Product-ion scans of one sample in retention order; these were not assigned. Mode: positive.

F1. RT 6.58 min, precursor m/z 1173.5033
ms2 = {120.081: 100, 129.102: 93, 216.098: 48, 823.507: 53, 824.011: 42, 889.027: 40, 889.529: 64, 940.058: 41, 1047.099: 49, 1047.602: 70}

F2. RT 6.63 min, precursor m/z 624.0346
ms2 = {393.969: 3, 455.986: 2, 475.992: 2, 477.988: 5, 540.005: 12, 558.015: 4, 622.030: 100, 624.032: 3}

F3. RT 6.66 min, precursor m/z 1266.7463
ms2 = {110.072: 49, 120.082: 72, 129.102: 100, 136.076: 42, 143.118: 37, 189.122: 36, 284.123: 100, 397.206: 36, 656.339: 44, 912.468: 36}

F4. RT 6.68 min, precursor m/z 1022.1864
ms2 = {120.081: 100, 129.102: 59, 136.075: 23, 216.099: 41, 242.150: 29, 245.078: 24, 259.108: 28, 277.118: 27, 716.446: 26, 889.036: 26}

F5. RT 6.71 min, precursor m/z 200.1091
ms2 = {106.067: 17, 107.073: 19, 108.044: 13, 109.054: 100, 149.024: 16, 154.068: 11, 156.082: 13, 168.062: 8, 185.082: 13, 200.109: 29}

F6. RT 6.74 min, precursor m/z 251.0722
ms2 = {121.027: 15, 149.022: 100, 150.025: 14, 158.001: 10, 178.978: 14, 179.992: 34, 184.988: 11, 186.009: 11, 195.009: 27, 220.952: 10}

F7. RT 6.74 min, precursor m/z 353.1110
ms2 = {130.008: 21, 139.014: 15, 149.021: 25, 167.994: 12, 177.000: 24, 186.005: 38, 195.011: 100, 204.015: 52, 209.026: 9, 223.041: 12}

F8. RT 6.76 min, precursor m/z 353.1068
ms2 = {130.007: 13, 139.013: 10, 149.020: 26, 167.993: 11, 176.999: 21, 181.011: 9, 186.003: 30, 195.008: 100, 204.013: 42, 223.038: 10}

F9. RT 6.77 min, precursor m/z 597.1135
ms2 = {207.027: 9, 233.009: 9, 251.019: 18, 269.027: 15, 281.044: 54, 282.049: 11, 299.054: 100, 300.056: 24, 317.064: 26, 393.042: 16}

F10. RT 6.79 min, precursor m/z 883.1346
ms2 = {110.069: 54, 120.079: 100, 129.100: 83, 136.073: 48, 159.089: 27, 166.057: 25, 213.082: 45, 216.094: 33, 237.131: 42, 284.120: 27}

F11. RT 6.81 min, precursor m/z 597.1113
ms2 = {233.007: 13, 251.016: 23, 269.026: 34, 281.043: 55, 287.049: 11, 299.053: 100, 300.058: 23, 317.066: 39, 393.039: 24, 419.182: 11}

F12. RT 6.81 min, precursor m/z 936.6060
ms2 = {110.069: 61, 120.079: 53, 129.098: 100, 136.072: 33, 166.058: 31, 213.085: 34, 220.103: 30, 237.129: 52, 284.119: 46, 350.209: 31}

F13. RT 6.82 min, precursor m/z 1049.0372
ms2 = {120.078: 55, 129.100: 100, 136.072: 44, 138.049: 35, 174.128: 31, 201.070: 38, 245.122: 87, 358.203: 36, 400.158: 43, 487.247: 35}

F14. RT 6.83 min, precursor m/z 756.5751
ms2 = {110.071: 70, 120.080: 65, 129.100: 100, 136.074: 54, 159.089: 32, 201.121: 20, 213.085: 21, 228.129: 19, 237.130: 46, 350.213: 20}

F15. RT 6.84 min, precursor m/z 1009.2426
ms2 = {110.070: 63, 120.080: 95, 129.102: 100, 159.088: 50, 198.085: 44, 201.120: 46, 215.138: 60, 216.095: 51, 716.933: 61, 823.999: 58}

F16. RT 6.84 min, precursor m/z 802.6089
ms2 = {110.070: 66, 120.079: 56, 129.101: 100, 136.074: 59, 159.090: 32, 171.111: 26, 185.091: 29, 185.165: 23, 209.095: 24, 284.120: 28}

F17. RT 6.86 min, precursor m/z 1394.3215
ms2 = {120.079: 85, 129.100: 61, 136.074: 65, 143.117: 39, 152.056: 60, 229.081: 51, 244.090: 58, 284.120: 59, 357.137: 100, 456.232: 38}

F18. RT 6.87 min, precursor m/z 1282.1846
ms2 = {120.080: 66, 129.101: 100, 132.101: 29, 136.075: 57, 189.122: 28, 200.102: 33, 201.120: 27, 211.142: 28, 284.120: 85, 685.357: 27}

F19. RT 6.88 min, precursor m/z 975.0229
ms2 = {110.071: 67, 129.100: 73, 136.074: 100, 141.099: 39, 159.088: 83, 185.092: 31, 199.105: 31, 201.124: 32, 204.085: 31, 259.093: 31}

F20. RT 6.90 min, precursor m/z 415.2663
ms2 = {149.022: 21, 189.021: 21, 225.041: 26, 233.010: 16, 251.022: 23, 269.033: 23, 281.050: 37, 299.059: 34, 317.067: 17, 415.263: 100}

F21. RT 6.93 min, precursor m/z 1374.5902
ms2 = {120.081: 100, 129.102: 81, 132.102: 38, 136.076: 90, 201.123: 39, 284.123: 70, 285.122: 38, 649.361: 57, 656.836: 48, 684.603: 53}

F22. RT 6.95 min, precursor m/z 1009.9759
ms2 = {120.080: 100, 129.102: 68, 159.088: 26, 186.121: 28, 216.099: 30, 228.133: 38, 259.106: 31, 824.002: 36, 824.509: 26, 840.385: 32}

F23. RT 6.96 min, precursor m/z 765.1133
ms2 = {110.071: 100, 115.087: 33, 120.080: 82, 129.102: 97, 136.076: 78, 143.116: 55, 173.129: 46, 201.120: 55, 213.091: 46, 223.158: 34}

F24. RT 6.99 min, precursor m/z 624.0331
ms2 = {393.970: 3, 413.977: 2, 455.986: 3, 475.993: 3, 477.988: 6, 540.006: 15, 558.015: 4, 622.030: 100, 624.033: 3}

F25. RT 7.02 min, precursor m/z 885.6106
ms2 = {120.080: 70, 129.101: 100, 130.064: 18, 136.074: 36, 155.081: 17, 159.089: 59, 169.130: 19, 171.110: 21, 201.120: 22, 213.085: 22}

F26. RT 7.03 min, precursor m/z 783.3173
ms2 = {120.079: 66, 129.101: 100, 130.064: 19, 132.078: 21, 136.074: 43, 155.079: 20, 159.090: 87, 213.085: 20, 227.102: 16, 240.131: 16}

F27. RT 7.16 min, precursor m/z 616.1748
ms2 = {540.000: 3, 543.151: 3, 555.171: 7, 556.165: 3, 557.162: 51, 558.005: 3, 558.164: 12, 559.168: 6, 614.179: 11, 616.175: 100}

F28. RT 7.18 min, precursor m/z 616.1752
ms2 = {498.151: 5, 499.150: 2, 555.169: 4, 556.168: 2, 557.163: 42, 557.247: 1, 558.164: 16, 559.165: 4, 614.182: 5, 616.176: 100}

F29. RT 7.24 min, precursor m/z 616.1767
ms2 = {498.149: 3, 499.152: 1, 543.147: 1, 555.167: 3, 556.167: 1, 557.163: 43, 558.165: 14, 559.167: 3, 614.179: 7, 616.176: 100}

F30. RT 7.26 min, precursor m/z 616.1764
ms2 = {498.150: 3, 499.153: 1, 543.149: 1, 555.166: 3, 556.170: 1, 557.163: 41, 558.165: 15, 559.168: 3, 614.180: 6, 616.176: 100}

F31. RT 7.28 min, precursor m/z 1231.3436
ms2 = {498.150: 7, 571.176: 27, 572.177: 16, 597.158: 7, 613.176: 6, 615.167: 100, 616.172: 63, 617.176: 20, 1229.371: 6, 1231.346: 32}

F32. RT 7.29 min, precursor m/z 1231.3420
ms2 = {120.080: 7, 129.101: 10, 498.147: 8, 571.177: 19, 613.167: 8, 615.167: 100, 616.171: 66, 617.176: 25, 1229.360: 7, 1231.341: 32}

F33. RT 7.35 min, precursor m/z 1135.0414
ms2 = {120.080: 67, 129.102: 49, 136.075: 100, 183.074: 68, 223.020: 91, 326.172: 62, 616.171: 61, 617.176: 44, 795.402: 46, 1091.621: 47}

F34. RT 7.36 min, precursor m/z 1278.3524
ms2 = {120.080: 21, 129.104: 25, 204.134: 23, 223.019: 22, 571.175: 21, 615.165: 100, 616.171: 57, 617.172: 50, 1231.349: 45, 1232.348: 32}

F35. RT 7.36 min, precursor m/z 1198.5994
ms2 = {101.071: 24, 129.102: 100, 136.075: 27, 143.082: 27, 159.090: 25, 327.203: 23, 357.139: 38, 599.307: 24, 616.176: 29, 804.427: 24}

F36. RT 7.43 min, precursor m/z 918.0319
ms2 = {120.080: 100, 129.102: 79, 136.075: 100, 183.149: 46, 185.127: 47, 242.148: 33, 244.091: 57, 315.128: 41, 326.171: 49, 794.401: 43}

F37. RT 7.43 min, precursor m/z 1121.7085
ms2 = {120.080: 72, 129.102: 53, 136.075: 100, 183.148: 59, 204.133: 63, 244.092: 57, 314.118: 50, 315.127: 87, 326.170: 97, 794.400: 91}

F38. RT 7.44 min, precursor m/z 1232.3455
ms2 = {120.082: 28, 129.102: 23, 183.117: 24, 414.203: 25, 571.178: 47, 615.165: 100, 616.175: 76, 617.174: 37, 631.824: 25, 1232.340: 38}

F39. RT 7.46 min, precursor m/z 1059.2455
ms2 = {120.080: 87, 129.101: 100, 136.080: 48, 138.057: 49, 200.103: 78, 342.175: 63, 651.994: 61, 652.332: 61, 709.368: 48, 1013.521: 45}

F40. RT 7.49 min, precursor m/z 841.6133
ms2 = {120.080: 94, 129.101: 83, 136.075: 100, 143.117: 33, 183.148: 31, 185.129: 37, 242.149: 29, 284.197: 29, 616.175: 44, 794.401: 34}

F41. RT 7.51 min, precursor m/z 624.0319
ms2 = {331.954: 2, 393.970: 4, 413.977: 3, 455.986: 3, 475.992: 3, 477.988: 6, 540.006: 15, 558.016: 5, 622.029: 100, 624.031: 3}

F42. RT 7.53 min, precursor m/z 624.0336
ms2 = {393.970: 4, 455.985: 3, 475.993: 3, 477.988: 5, 540.005: 11, 558.015: 4, 622.029: 100, 624.032: 2}

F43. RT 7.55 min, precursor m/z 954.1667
ms2 = {110.071: 57, 120.080: 100, 121.087: 33, 129.101: 52, 136.075: 60, 159.091: 39, 174.062: 36, 200.139: 37, 205.101: 36, 268.135: 34}

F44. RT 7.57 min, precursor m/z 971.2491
ms2 = {129.102: 100, 136.075: 100, 200.103: 85, 228.132: 61, 257.122: 68, 271.138: 87, 311.170: 86, 652.001: 59, 676.013: 77, 737.712: 58}

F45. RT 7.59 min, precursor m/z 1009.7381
ms2 = {120.080: 100, 129.102: 50, 157.132: 20, 204.132: 26, 244.091: 30, 249.123: 19, 315.129: 21, 716.936: 23, 794.405: 26, 907.485: 27}

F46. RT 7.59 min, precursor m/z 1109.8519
ms2 = {129.102: 84, 136.076: 67, 200.101: 100, 257.125: 39, 258.111: 46, 271.139: 64, 328.161: 43, 329.142: 40, 651.995: 40, 652.335: 57}

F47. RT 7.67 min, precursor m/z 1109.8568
ms2 = {110.072: 57, 120.078: 62, 129.101: 100, 136.075: 59, 155.122: 33, 159.091: 58, 240.099: 53, 249.162: 38, 652.343: 37, 709.036: 36}

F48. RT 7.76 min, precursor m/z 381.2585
ms2 = {105.066: 18, 109.100: 12, 160.901: 12, 171.061: 25, 173.075: 23, 193.998: 12, 195.102: 14, 206.932: 12, 245.967: 13, 381.259: 100}

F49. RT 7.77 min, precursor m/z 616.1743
ms2 = {191.185: 2, 498.147: 7, 543.143: 2, 555.169: 4, 557.163: 52, 558.166: 20, 559.167: 8, 614.178: 7, 614.259: 2, 616.175: 100}

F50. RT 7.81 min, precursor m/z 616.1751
ms2 = {129.100: 3, 289.021: 3, 498.152: 6, 555.168: 5, 556.168: 3, 557.160: 40, 558.164: 21, 559.167: 4, 614.175: 13, 616.174: 100}

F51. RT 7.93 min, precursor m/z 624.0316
ms2 = {393.970: 3, 413.977: 3, 415.971: 2, 455.986: 3, 475.993: 3, 477.989: 5, 540.005: 14, 558.016: 5, 622.029: 100, 624.031: 3}

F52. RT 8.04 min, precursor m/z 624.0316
ms2 = {393.970: 3, 413.975: 2, 415.971: 2, 455.986: 2, 475.993: 3, 477.989: 5, 540.005: 14, 558.015: 4, 622.029: 100, 624.031: 2}

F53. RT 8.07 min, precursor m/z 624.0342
ms2 = {393.970: 4, 413.975: 2, 455.986: 3, 475.994: 3, 477.988: 5, 540.005: 12, 558.015: 5, 622.029: 100, 624.032: 2}

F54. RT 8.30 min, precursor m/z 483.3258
ms2 = {104.106: 26, 105.111: 5, 125.000: 8, 166.062: 10, 184.073: 100, 185.074: 13, 229.038: 7, 300.258: 5, 309.236: 6, 464.307: 9}

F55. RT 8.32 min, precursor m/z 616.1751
ms2 = {159.079: 8, 186.058: 8, 240.098: 9, 301.000: 12, 396.138: 7, 555.168: 8, 557.163: 33, 558.163: 19, 558.305: 10, 616.177: 100}

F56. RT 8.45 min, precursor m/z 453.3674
ms2 = {121.099: 9, 123.114: 10, 239.236: 14, 257.249: 17, 282.273: 9, 313.273: 100, 314.275: 32, 373.310: 24, 374.312: 10, 390.335: 13}

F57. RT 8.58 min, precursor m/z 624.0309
ms2 = {331.953: 2, 393.970: 4, 415.972: 3, 455.986: 3, 475.992: 4, 477.988: 6, 540.005: 16, 558.017: 5, 622.029: 100, 624.033: 2}

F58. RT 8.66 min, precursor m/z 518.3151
ms2 = {104.105: 37, 146.980: 25, 184.071: 36, 313.269: 23, 314.273: 5, 415.216: 3, 459.242: 100, 460.246: 25, 461.248: 5, 518.314: 16}

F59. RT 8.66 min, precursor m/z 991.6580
ms2 = {104.106: 8, 184.071: 23, 478.321: 4, 496.333: 100, 497.336: 22, 498.339: 4, 991.659: 11}

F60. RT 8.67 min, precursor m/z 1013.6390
ms2 = {104.105: 28, 184.070: 4, 459.241: 31, 460.245: 7, 496.332: 9, 510.346: 3, 518.315: 100, 519.318: 33, 520.325: 7, 1013.640: 15}

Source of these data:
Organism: Homo sapiens
Mass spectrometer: maXis
Preparation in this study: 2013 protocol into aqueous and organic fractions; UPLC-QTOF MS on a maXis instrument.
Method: aqueous extract, maXis
Material: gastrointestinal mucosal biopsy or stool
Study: Human dataset
Repository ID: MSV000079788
